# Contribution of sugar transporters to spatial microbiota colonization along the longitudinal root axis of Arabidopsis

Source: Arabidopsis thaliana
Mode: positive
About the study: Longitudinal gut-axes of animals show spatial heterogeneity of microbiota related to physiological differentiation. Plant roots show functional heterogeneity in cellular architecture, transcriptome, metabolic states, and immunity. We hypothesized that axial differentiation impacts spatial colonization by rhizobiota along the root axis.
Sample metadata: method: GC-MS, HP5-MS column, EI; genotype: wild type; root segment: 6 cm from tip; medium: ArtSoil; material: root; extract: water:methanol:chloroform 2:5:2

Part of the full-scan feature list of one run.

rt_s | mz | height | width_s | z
444 | 70.064 | 1.1e4 | 2 | -
444 | 248.983 | 2.2e4 | 1 | -
444 | 207.028 | 1.8e4 | 2 | 1
444 | 131.034 | 9.7e3 | 10 | -
444 | 250.990 | 6.6e3 | 1 | 1
444 | 249.983 | 6.4e3 | 1 | -
444 | 205.015 | 3.9e3 | 1 | -
444 | 150.051 | 3.2e3 | 2 | -
444 | 285.041 | 3.0e3 | 2 | -
444 | 299.060 | 3.0e3 | 2 | -
444 | 353.083 | 2.9e3 | 1 | 1
444 | 149.053 | 2.6e4 | 2 | -
444 | 86.095 | 1.3e4 | 2 | 1
444 | 190.998 | 7.1e3 | 2 | -
444 | 69.068 | 5.6e3 | 3 | -
444 | 133.041 | 4.1e3 | 1 | -
444 | 117.018 | 3.3e3 | 1 | -
445 | 82.075 | 3.1e3 | 2 | -
445 | 67.053 | 6.3e3 | 2 | -
445 | 109.099 | 5.7e3 | 2 | 1
445 | 68.060 | 4.1e3 | 1 | -
445 | 97.099 | 6.8e3 | 1 | -
445 | 355.063 | 3.2e3 | 2 | -
447 | 89.040 | 6.8e3 | 1 | 1
447 | 120.982 | 3.9e3 | 1 | -
447 | 136.982 | 3.2e3 | 1 | -
447 | 211.024 | 2.4e4 | 1 | 1
447 | 256.066 | 2.1e4 | 1 | 1
447 | 195.002 | 1.8e4 | 1 | 1
447 | 133.010 | 1.6e4 | 1 | -
447 | 134.991 | 1.5e4 | 2 | -
447 | 98.005 | 1.3e4 | 1 | -
447 | 281.046 | 1.2e4 | 2 | 1
447 | 135.039 | 5.2e3 | 2 | -
447 | 115.001 | 4.7e3 | 2 | -
447 | 151.029 | 4.3e3 | 1 | -
447 | 118.996 | 3.7e3 | 1 | -
447 | 209.019 | 3.2e3 | 2 | -
447 | 99.000 | 3.0e3 | 2 | -
449 | 117.068 | 3.4e3 | 1 | -
451 | 184.036 | 2.5e4 | 2 | 1
451 | 75.103 | 4.8e3 | 3 | -
451 | 110.019 | 1.0e4 | 2 | 1
453 | 103.055 | 2.3e4 | 2 | -
453 | 191.111 | 2.0e4 | 1 | 1
453 | 86.040 | 1.5e4 | 2 | -
453 | 60.029 | 1.2e4 | 2 | -
453 | 146.078 | 1.2e4 | 1 | -
453 | 104.052 | 1.1e4 | 1 | -
453 | 119.073 | 1.1e4 | 1 | -
453 | 99.035 | 8.6e3 | 1 | -
453 | 162.073 | 6.5e3 | 1 | -
453 | 61.017 | 6.1e3 | 1 | -
453 | 171.073 | 5.9e3 | 1 | -
453 | 116.045 | 4.5e3 | 1 | -
453 | 100.007 | 4.4e3 | 1 | -
453 | 102.034 | 1.3e4 | 1 | -
453 | 102.067 | 6.4e3 | 1 | -
453 | 101.052 | 3.1e3 | 1 | -
453 | 70.021 | 3.0e3 | 2 | -
453 | 189.083 | 2.8e3 | 1 | -
454 | 210.996 | 1.7e4 | 2 | 1
454 | 253.041 | 5.4e3 | 1 | 1
456 | 188.088 | 8.5e3 | 1 | -
456 | 131.035 | 7.2e3 | 3 | -
456 | 216.083 | 6.9e3 | 1 | -
456 | 172.057 | 5.6e3 | 1 | 1
456 | 117.069 | 3.5e3 | 2 | -
456 | 85.099 | 4.6e3 | 2 | -
456 | 71.084 | 1.1e4 | 2 | -
456 | 70.075 | 2.9e3 | 1 | -
461 | 228.061 | 3.5e3 | 2 | 1
463 | 75.103 | 4.6e3 | 7 | -
464 | 131.033 | 7.0e3 | 10 | -
467 | 117.070 | 9.3e3 | 2 | -
468 | 72.037 | 2.5e4 | 1 | -
468 | 60.023 | 2.4e4 | 1 | -
468 | 116.050 | 2.2e4 | 1 | -
468 | 76.023 | 1.9e4 | 2 | -
468 | 91.034 | 1.8e4 | 1 | -
468 | 195.033 | 1.7e4 | 1 | 1
468 | 108.023 | 1.4e4 | 1 | -
468 | 127.020 | 1.3e4 | 2 | -
468 | 286.082 | 1.3e4 | 2 | -
468 | 88.017 | 1.1e4 | 1 | -
468 | 143.011 | 1.1e4 | 1 | 1
468 | 61.010 | 1.1e4 | 1 | -
468 | 64.010 | 9.2e3 | 2 | -
468 | 70.017 | 7.8e3 | 1 | -
468 | 126.013 | 7.4e3 | 2 | -
468 | 200.066 | 6.6e3 | 1 | 1
468 | 232.037 | 6.0e3 | 1 | -
468 | 109.013 | 5.7e3 | 1 | -
468 | 227.050 | 5.3e3 | 1 | -
468 | 86.036 | 4.3e3 | 1 | -
468 | 88.052 | 4.1e3 | 1 | -
468 | 158.060 | 3.4e3 | 1 | -
468 | 107.015 | 1.8e4 | 2 | -
468 | 131.069 | 9.7e3 | 1 | -
468 | 80.995 | 6.7e3 | 1 | 1
468 | 100.019 | 6.4e3 | 1 | -
468 | 120.029 | 4.2e3 | 1 | -
468 | 71.029 | 4.1e3 | 1 | -
468 | 204.003 | 2.9e3 | 2 | -
469 | 215.141 | 2.9e3 | 1 | -
470 | 369.113 | 1.4e4 | 1 | 1
470 | 370.113 | 5.5e3 | 2 | -
470 | 265.013 | 4.7e3 | 1 | -
470 | 207.028 | 4.0e3 | 2 | 1
470 | 248.985 | 2.9e3 | 2 | -
471 | 248.983 | 3.3e3 | 2 | -
472 | 144.117 | 2.7e4 | 1 | 1
472 | 117.034 | 7.2e3 | 2 | -
473 | 218.105 | 4.1e3 | 2 | -
474 | 169.028 | 6.6e3 | 1 | -
477 | 169.029 | 8.4e3 | 1 | 1
478 | 227.110 | 1.2e4 | 1 | 1
479 | 159.116 | 4.6e3 | 1 | -
482 | 250.989 | 5.0e3 | 2 | 1
482 | 75.103 | 4.8e3 | 12 | -
483 | 171.075 | 2.1e4 | 2 | -
483 | 248.985 | 1.8e4 | 1 | -
483 | 207.029 | 1.8e4 | 1 | 1
483 | 131.034 | 1.7e4 | 2 | -
483 | 74.045 | 1.5e4 | 2 | -
483 | 66.020 | 8.7e3 | 3 | -
483 | 173.057 | 8.3e3 | 1 | -
483 | 146.079 | 7.2e3 | 2 | -
483 | 133.040 | 6.7e3 | 2 | -
483 | 132.034 | 6.4e3 | 2 | -
483 | 190.999 | 6.3e3 | 1 | 1
483 | 249.985 | 5.0e3 | 1 | -
483 | 150.052 | 5.0e3 | 2 | -
483 | 100.018 | 4.2e3 | 2 | -
483 | 205.016 | 2.9e3 | 2 | -
483 | 285.042 | 2.9e3 | 1 | 1
483 | 99.036 | 7.6e3 | 2 | -
483 | 146.080 | 7.5e3 | 2 | -
484 | 100.055 | 2.9e3 | 1 | -
484 | 86.040 | 7.4e3 | 1 | -
485 | 110.020 | 6.8e3 | 2 | -
488 | 248.073 | 4.1e3 | 2 | -
489 | 180.081 | 2.7e4 | 2 | 1
489 | 106.064 | 2.2e4 | 2 | 1
489 | 117.071 | 1.7e4 | 1 | -
489 | 131.085 | 1.1e4 | 1 | -
489 | 101.040 | 6.0e3 | 1 | -
489 | 147.173 | 3.7e3 | 2 | -
489 | 116.063 | 7.9e3 | 1 | -
489 | 73.123 | 5.0e3 | 2 | -
489 | 100.073 | 4.2e3 | 1 | -
490 | 89.040 | 4.1e3 | 2 | -
490 | 131.036 | 5.9e3 | 1 | -
492 | 194.072 | 4.0e3 | 1 | 1
492 | 228.061 | 3.5e3 | 1 | -
492 | 110.019 | 1.4e4 | 1 | 1
492 | 336.039 | 6.8e3 | 1 | 1
492 | 241.043 | 3.4e3 | 2 | -
493 | 78.026 | 9.6e3 | 4 | -
498 | 190.167 | 5.7e3 | 2 | 1
498 | 176.148 | 5.6e3 | 2 | -
498 | 91.052 | 3.3e3 | 2 | -
498 | 131.034 | 7.6e3 | 8 | -
499 | 144.045 | 6.0e3 | 1 | -
499 | 133.081 | 3.8e3 | 2 | -
499 | 146.062 | 3.5e3 | 1 | -
499 | 219.106 | 2.9e3 | 1 | -
499 | 103.054 | 2.9e3 | 2 | -
499 | 88.056 | 2.8e3 | 2 | -
499 | 71.084 | 4.2e3 | 2 | -
499 | 118.048 | 3.4e3 | 1 | -
500 | 85.099 | 4.8e3 | 2 | -
500 | 117.035 | 1.9e4 | 1 | -
500 | 201.127 | 1.8e4 | 1 | 1
500 | 129.035 | 6.3e3 | 1 | -
502 | 228.062 | 6.0e3 | 1 | -
503 | 131.084 | 7.6e3 | 1 | -
504 | 84.079 | 2.4e4 | 1 | 1
505 | 147.170 | 4.2e3 | 7 | 1
505 | 131.033 | 7.1e3 | 5 | -
505 | 131.081 | 4.2e3 | 1 | -
507 | 86.040 | 1.9e4 | 2 | 1
507 | 100.055 | 1.6e4 | 2 | -
507 | 131.037 | 9.7e3 | 1 | -
507 | 133.046 | 7.1e3 | 2 | -
507 | 73.122 | 4.5e3 | 2 | 1
507 | 262.141 | 4.5e3 | 1 | -
507 | 259.074 | 3.9e3 | 2 | 1
510 | 158.132 | 9.4e3 | 1 | -
511 | 71.084 | 1.1e4 | 1 | -
511 | 70.075 | 3.4e3 | 2 | -
511 | 85.099 | 7.6e3 | 1 | -
511 | 375.077 | 3.0e3 | 1 | -
512 | 373.082 | 1.6e4 | 1 | -
512 | 164.058 | 6.7e3 | 2 | -
512 | 241.044 | 3.4e3 | 2 | -
512 | 105.014 | 2.7e4 | 1 | -
512 | 153.011 | 2.6e4 | 1 | -
512 | 228.032 | 2.4e4 | 1 | -
512 | 135.993 | 2.4e4 | 1 | -
